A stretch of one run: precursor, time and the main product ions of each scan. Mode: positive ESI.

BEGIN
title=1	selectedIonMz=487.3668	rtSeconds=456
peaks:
- 487.3598 | 100.0
- 189.1149 | 11.1
- 171.1003 | 8.9
- 125.0984 | 7.4
- 192.9915 | 7.2
- 239.1590 | 7.1
- 319.1916 | 7.0
- 126.1003 | 6.8
- 154.0962 | 6.5
- 399.2325 | 6.5
- 187.1477 | 5.8
- 83.0875 | 5.6
- 321.2145 | 5.5
- 131.0026 | 5.4
END

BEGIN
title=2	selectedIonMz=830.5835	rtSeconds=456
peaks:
- 184.0753 | 100.0
- 774.5704 | 13.0
- 775.5764 | 10.1
- 830.5732 | 8.4
- 773.5012 | 8.0
- 185.0748 | 5.9
- 504.3504 | 5.3
END

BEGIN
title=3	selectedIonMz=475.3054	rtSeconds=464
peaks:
- 251.0497 | 100.0
- 307.1121 | 66.7
- 363.1756 | 47.1
- 308.1130 | 18.9
- 252.0530 | 16.3
- 364.1779 | 14.1
- 133.1022 | 4.9
- 420.2386 | 4.9
END

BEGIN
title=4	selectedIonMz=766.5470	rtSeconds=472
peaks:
- 184.0745 | 100.0
- 185.0772 | 23.2
- 186.0793 | 15.3
- 625.5265 | 14.9
- 626.5186 | 9.9
- 762.5870 | 5.5
- 763.5916 | 5.3
- 126.0081 | 4.8
- 125.0017 | 4.4
- 621.4807 | 3.6
- 763.5007 | 3.5
- 622.4888 | 3.4
- 627.5191 | 3.2
- 188.0860 | 3.1
- 339.2961 | 3.1
- 629.4884 | 2.8
END

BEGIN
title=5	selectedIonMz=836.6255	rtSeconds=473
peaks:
- 184.0754 | 100.0
- 782.5678 | 26.4
- 776.5965 | 20.2
- 652.5993 | 16.3
- 185.0799 | 15.5
- 836.6160 | 15.3
- 834.5908 | 15.2
- 833.6490 | 14.3
- 146.9839 | 13.7
- 774.5715 | 12.2
- 775.5319 | 11.8
- 649.5208 | 10.0
- 778.6063 | 9.9
- 723.4925 | 8.9
- 650.5157 | 8.9
- 504.3432 | 8.3
- 651.5287 | 8.3
- 783.5667 | 8.3
- 775.5765 | 8.0
- 653.6002 | 7.9
- 86.0986 | 7.3
- 777.5881 | 6.7
- 781.6216 | 6.5
- 629.5573 | 6.0
- 505.8483 | 5.4
- 577.5107 | 5.4
- 834.5090 | 5.2
- 553.2571 | 4.9
END

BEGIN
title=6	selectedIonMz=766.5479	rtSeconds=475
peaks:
- 184.0761 | 100.0
- 625.5154 | 13.1
- 185.0771 | 12.5
- 762.5993 | 6.8
- 186.0792 | 5.5
- 763.5941 | 4.7
- 627.5270 | 2.9
- 164.0135 | 2.4
- 438.2179 | 2.2
- 125.0005 | 2.2
- 339.2891 | 2.1
- 764.5979 | 2.0
- 255.1558 | 1.9
- 269.2237 | 1.8
END

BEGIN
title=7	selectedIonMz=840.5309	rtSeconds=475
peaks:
- 184.0753 | 100.0
- 782.5699 | 20.7
- 783.5703 | 18.1
- 837.6771 | 9.5
- 777.5897 | 7.2
- 836.6733 | 7.2
- 838.6224 | 7.1
- 778.6163 | 6.9
- 723.4942 | 6.7
- 836.6121 | 5.7
- 838.6895 | 5.3
- 837.6204 | 5.2
- 86.1001 | 4.3
- 724.5020 | 4.3
- 577.5412 | 4.2
- 146.9837 | 4.0
- 185.0768 | 3.6
- 166.0702 | 3.5
- 654.6075 | 3.3
- 309.1650 | 3.2
- 578.5177 | 3.2
END

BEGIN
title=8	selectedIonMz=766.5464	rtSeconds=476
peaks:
- 184.0757 | 100.0
- 185.0793 | 20.8
- 625.5118 | 13.3
- 762.5930 | 10.4
- 626.5193 | 9.5
- 186.0794 | 7.6
- 763.5891 | 6.7
- 623.5052 | 5.7
- 125.0039 | 5.3
- 727.4583 | 2.8
- 764.5092 | 2.7
- 763.5034 | 2.6
- 203.1789 | 2.4
- 164.0116 | 2.3
- 623.4626 | 2.3
- 120.9687 | 2.1
- 339.2884 | 2.1
- 260.9433 | 2.0
END

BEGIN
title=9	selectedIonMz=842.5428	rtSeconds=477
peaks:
- 184.0754 | 100.0
- 839.5141 | 49.3
- 840.5206 | 43.3
- 782.5699 | 41.7
- 783.5685 | 30.2
- 840.5668 | 22.5
- 784.5753 | 10.4
- 839.6291 | 8.8
- 724.5026 | 8.2
- 838.6212 | 8.2
- 723.5010 | 8.0
- 185.0864 | 7.1
- 441.1896 | 6.8
- 779.6155 | 6.8
- 722.5483 | 6.7
- 577.5175 | 6.4
- 599.4966 | 6.2
- 552.3543 | 5.5
- 562.2767 | 5.4
END

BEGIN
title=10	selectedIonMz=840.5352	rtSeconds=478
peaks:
- 184.0751 | 100.0
- 782.5666 | 27.9
- 837.6817 | 13.1
- 778.6019 | 13.0
- 836.6331 | 11.4
- 837.6263 | 9.0
- 723.4865 | 8.9
- 838.6151 | 8.3
- 838.6884 | 8.1
- 86.0980 | 6.6
- 185.0786 | 5.6
- 654.6121 | 5.3
- 146.9828 | 5.2
- 577.5166 | 4.1
- 779.6096 | 4.1
- 784.5721 | 3.9
- 653.5836 | 3.8
- 783.5797 | 3.8
- 785.5631 | 3.6
- 599.4999 | 3.3
- 605.0714 | 3.2
END

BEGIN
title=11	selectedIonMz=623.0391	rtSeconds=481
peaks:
- 623.0297 | 100.0
- 540.0071 | 81.0
- 477.9902 | 34.6
- 558.0137 | 23.8
- 393.9718 | 13.3
- 415.9719 | 12.0
- 455.9847 | 11.2
- 413.9764 | 7.9
- 475.9983 | 7.6
- 541.0142 | 7.0
- 559.0178 | 6.8
- 351.9591 | 5.7
- 331.9533 | 5.3
- 333.9465 | 4.9
- 289.9439 | 4.1
- 185.9535 | 4.0
END

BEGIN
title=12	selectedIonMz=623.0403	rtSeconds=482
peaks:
- 623.0330 | 100.0
- 540.0059 | 79.5
- 477.9937 | 29.8
- 558.0177 | 22.2
- 455.9908 | 14.6
- 476.0005 | 13.9
- 541.0104 | 13.1
- 393.9703 | 10.1
- 478.9906 | 7.6
- 415.9744 | 7.3
- 413.9813 | 7.1
- 457.9861 | 6.0
- 331.9568 | 5.4
- 353.9614 | 4.7
- 395.9684 | 3.5
- 289.9480 | 3.5
END

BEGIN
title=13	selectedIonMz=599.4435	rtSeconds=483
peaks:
- 337.2068 | 100.0
- 319.1961 | 79.7
- 320.2002 | 17.4
- 338.2110 | 14.6
- 355.2199 | 7.0
- 341.1961 | 4.8
- 596.3854 | 2.9
- 321.1978 | 2.7
- 597.3484 | 2.6
- 325.2085 | 2.6
- 340.2002 | 2.4
- 339.2074 | 2.2
- 538.6765 | 2.2
- 272.1534 | 2.0
END

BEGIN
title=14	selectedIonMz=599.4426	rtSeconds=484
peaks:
- 337.2063 | 100.0
- 319.1974 | 85.7
- 338.2104 | 15.8
- 320.2039 | 15.1
- 355.2130 | 4.0
- 177.0951 | 3.4
- 596.3826 | 3.3
- 129.0790 | 3.2
- 339.2122 | 2.8
- 383.2138 | 2.8
END

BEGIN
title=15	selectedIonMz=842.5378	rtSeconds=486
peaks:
- 184.0754 | 100.0
- 782.5725 | 18.0
- 783.5699 | 15.9
- 146.9824 | 11.4
- 599.5002 | 7.1
- 724.4901 | 7.1
- 723.4902 | 7.0
- 104.1090 | 6.5
- 784.5699 | 5.9
- 725.5508 | 5.3
- 840.5760 | 4.7
- 588.3033 | 4.1
- 666.4863 | 4.0
- 185.0805 | 3.9
- 624.5566 | 3.6
END

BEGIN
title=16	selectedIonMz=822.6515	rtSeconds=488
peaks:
- 184.0751 | 100.0
- 762.5902 | 14.4
- 820.6285 | 10.2
- 186.0815 | 9.1
- 185.0818 | 8.6
- 759.5131 | 8.6
- 766.5665 | 8.0
- 786.4666 | 7.2
- 763.4887 | 7.1
- 86.1000 | 6.9
- 625.5200 | 6.6
- 382.2696 | 5.9
- 820.5778 | 5.8
END

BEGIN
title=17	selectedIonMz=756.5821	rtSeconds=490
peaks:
- 184.0753 | 100.0
- 185.0797 | 4.5
- 725.5539 | 2.2
- 86.0996 | 1.8
- 666.4866 | 1.5
- 754.5368 | 1.1
END

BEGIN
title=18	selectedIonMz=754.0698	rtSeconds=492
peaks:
- 184.0755 | 100.0
- 725.5555 | 19.2
- 726.5544 | 12.6
- 750.5379 | 12.4
- 385.2748 | 9.0
- 387.2792 | 7.8
- 364.2661 | 7.8
- 751.5453 | 7.4
- 177.1142 | 6.8
- 205.1416 | 5.7
- 697.4742 | 5.0
- 693.4375 | 4.9
- 504.3393 | 4.3
END

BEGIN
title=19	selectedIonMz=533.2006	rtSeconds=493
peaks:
- 231.1772 | 100.0
- 161.0981 | 41.2
- 382.1828 | 34.3
- 175.1137 | 20.1
- 339.2482 | 10.7
- 232.1806 | 8.0
- 383.1865 | 6.6
- 133.0638 | 6.3
- 362.2590 | 5.3
- 184.0751 | 4.1
- 147.1194 | 3.4
- 264.2723 | 3.4
- 371.7825 | 3.2
END

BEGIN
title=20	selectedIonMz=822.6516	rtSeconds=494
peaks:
- 184.0751 | 100.0
- 725.5461 | 12.7
- 185.0793 | 11.7
- 763.4944 | 11.4
- 666.4916 | 10.9
- 808.5906 | 8.7
- 146.9850 | 8.3
- 639.5025 | 7.7
- 820.6060 | 7.1
- 726.5641 | 6.6
- 762.5978 | 5.8
- 808.6407 | 5.3
- 819.5865 | 5.2
- 86.0580 | 5.1
- 822.6478 | 5.1
- 640.4897 | 4.9
END

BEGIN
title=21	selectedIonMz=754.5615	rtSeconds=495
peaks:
- 184.0756 | 100.0
- 725.5550 | 18.4
- 133.0872 | 8.0
- 752.5601 | 6.0
- 752.5089 | 5.6
- 726.5513 | 5.4
- 666.4799 | 5.0
- 191.1271 | 3.6
- 89.0606 | 3.5
- 751.5236 | 3.3
- 198.1300 | 3.0
- 378.7510 | 2.7
END

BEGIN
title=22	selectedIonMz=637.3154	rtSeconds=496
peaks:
- 581.2432 | 100.0
- 525.1788 | 35.5
- 393.0857 | 33.8
- 582.2476 | 30.7
- 337.0271 | 21.3
- 526.1854 | 10.7
- 239.0478 | 7.6
- 394.0892 | 6.2
- 469.1177 | 5.5
- 184.0749 | 4.9
- 454.7567 | 4.4
- 191.1248 | 4.3
END

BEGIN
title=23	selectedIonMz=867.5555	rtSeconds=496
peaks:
- 867.5439 | 100.0
- 808.5830 | 35.4
- 809.5853 | 21.7
- 184.0786 | 21.2
- 725.5530 | 16.7
- 782.5646 | 9.8
- 604.5413 | 9.3
- 603.5306 | 9.2
- 666.4850 | 8.8
- 146.9823 | 8.4
- 605.5547 | 7.6
- 726.5738 | 7.5
- 749.5129 | 7.5
- 626.5817 | 6.6
- 625.5093 | 5.8
- 557.5278 | 5.4
- 752.5235 | 5.3
- 723.5091 | 4.7
- 177.1129 | 4.6
- 810.5981 | 4.6
- 462.3917 | 4.4
END

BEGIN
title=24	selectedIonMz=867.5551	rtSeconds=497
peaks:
- 808.5828 | 100.0
- 604.5353 | 42.4
- 809.5870 | 40.3
- 666.4856 | 22.1
- 603.5309 | 22.0
- 749.5033 | 17.9
- 810.5955 | 17.1
- 725.5524 | 16.6
- 864.5689 | 14.8
- 807.6353 | 13.7
- 605.5369 | 12.9
- 184.0767 | 11.1
- 750.4973 | 10.7
- 807.5687 | 10.3
- 626.5211 | 10.2
- 751.5090 | 8.7
- 165.1113 | 8.1
- 750.5668 | 8.1
- 825.5517 | 8.1
- 125.0057 | 7.5
END

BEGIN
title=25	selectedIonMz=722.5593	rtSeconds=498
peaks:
- 666.4829 | 100.0
- 667.4897 | 42.5
- 542.4932 | 17.2
- 184.0760 | 10.0
- 133.0897 | 6.3
- 86.0999 | 4.7
- 668.4888 | 4.7
- 583.4964 | 4.3
- 543.4949 | 3.0
- 720.5919 | 2.8
- 337.2722 | 2.7
- 390.2858 | 2.5
END

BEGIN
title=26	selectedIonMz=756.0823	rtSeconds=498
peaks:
- 184.0757 | 100.0
- 725.5587 | 3.3
- 726.5562 | 2.7
- 754.5359 | 2.0
- 666.4767 | 1.7
- 185.0793 | 1.7
- 704.5834 | 1.3
- 752.5230 | 1.2
- 753.5264 | 1.0
END

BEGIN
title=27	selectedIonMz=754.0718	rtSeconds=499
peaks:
- 184.0746 | 100.0
- 725.5533 | 37.1
- 752.5097 | 14.7
- 726.5549 | 13.4
- 569.4612 | 8.4
- 693.4571 | 7.6
- 333.8747 | 7.1
- 667.4838 | 5.5
- 133.0869 | 5.4
- 752.0547 | 5.2
- 123.1220 | 5.1
- 385.2796 | 4.9
- 514.8549 | 4.7
- 89.0604 | 4.5
- 213.1148 | 4.5
- 386.2734 | 4.5
END

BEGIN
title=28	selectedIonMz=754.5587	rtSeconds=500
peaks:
- 184.0757 | 100.0
- 752.5190 | 16.5
- 725.5499 | 12.5
- 693.4366 | 5.7
- 726.5619 | 5.5
- 666.4781 | 5.5
- 704.5735 | 5.3
- 133.0897 | 4.8
- 751.5397 | 4.6
- 185.0862 | 4.3
- 371.2674 | 3.8
- 569.4699 | 3.3
- 703.5693 | 3.2
- 515.3085 | 3.1
- 103.0794 | 2.9
END

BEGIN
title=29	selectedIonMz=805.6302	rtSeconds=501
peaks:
- 184.0757 | 100.0
- 749.5078 | 46.0
- 801.6832 | 11.4
- 185.0806 | 8.9
- 625.5157 | 8.3
- 802.5292 | 7.7
- 802.6891 | 7.3
- 751.5242 | 7.0
- 133.0893 | 6.9
- 146.9808 | 5.6
- 750.5327 | 5.6
- 801.5820 | 5.5
- 464.4448 | 4.9
- 803.6671 | 4.6
- 748.5579 | 4.5
- 86.1005 | 3.9
- 604.5327 | 3.8
- 465.4537 | 3.2
- 177.1174 | 3.2
- 785.5386 | 3.0
- 787.6199 | 2.9
- 802.5918 | 2.9
- 178.1265 | 2.7
- 301.7015 | 2.7
- 173.1011 | 2.7
- 544.0001 | 2.6
- 365.1583 | 2.6
- 311.1938 | 2.4
END

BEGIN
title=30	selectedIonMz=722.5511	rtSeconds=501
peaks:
- 666.4830 | 100.0
- 667.4843 | 26.9
- 184.0757 | 17.2
- 542.4952 | 11.9
- 720.5864 | 11.1
- 543.5018 | 5.8
- 722.5507 | 5.5
- 719.5815 | 4.7
- 133.0858 | 4.3
- 189.1114 | 4.1
- 191.1312 | 3.2
- 225.1256 | 3.0
- 322.0862 | 3.0
END

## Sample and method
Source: Homo sapiens
Acquired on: maXis
Clinical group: inflammatory bowel disease
Material: blood serum
Project: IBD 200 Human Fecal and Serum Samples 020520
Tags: human, fecal, IBD
